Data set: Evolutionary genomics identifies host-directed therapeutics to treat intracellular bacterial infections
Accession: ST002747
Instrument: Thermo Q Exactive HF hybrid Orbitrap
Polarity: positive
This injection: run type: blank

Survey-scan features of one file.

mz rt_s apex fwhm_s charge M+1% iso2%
277.0827 500 1.2e5 3 - - -
157.1699 501 5.5e5 3 1 11 -
125.0969 501 4.2e5 3 - - -
196.1611 501 2.4e5 15 - - -
308.0909 501 1.1e5 18 - - -
97.9688 501 8.3e4 24 - - -
76.0393 502 1.3e6 2 1 4 -
223.9881 502 2.1e5 26 - - -
184.0580 502 1.9e5 21 - - -
197.1677 502 1.3e5 13 - - -
139.9879 502 8.0e4 24 - - -
291.9066 503 2.6e5 26 - - -
180.0866 503 1.8e5 6 - - -
340.1742 503 1.5e5 2 - - -
90.9767 503 1.2e5 3 - - -
227.9351 503 8.2e4 2 - - -
214.1459 503 2.3e5 18 - - -
161.0920 503 7.6e4 5 - - -
97.0284 504 1.2e5 6 - - -
142.1226 504 1.0e5 27 - - -
196.2196 504 9.5e4 19 - - -
234.9978 504 7.5e4 3 - - -
294.1818 505 1.5e5 3 - - -
183.1579 505 3.8e5 3 - - -
214.0331 505 2.2e5 6 - - -
113.9637 506 1.2e5 25 - - -
197.1674 506 1.1e5 3 - - -
159.9691 506 1.0e5 20 - - -
122.0270 506 8.2e4 4 - - -
365.1052 506 1.2e6 3 1 14 -
485.0640 506 9.7e4 3 - - -
236.9567 506 9.2e4 18 - - -
117.0910 506 9.2e4 26 - - -
180.1248 506 9.0e4 13 - - -
495.0192 506 8.0e4 2 - - -
360.1497 506 1.0e6 3 1 13 -
87.0916 506 7.0e5 2 - - -
179.1185 506 1.9e5 5 - - -
196.1531 506 8.4e4 7 - - -
209.9457 506 7.9e4 9 - - -
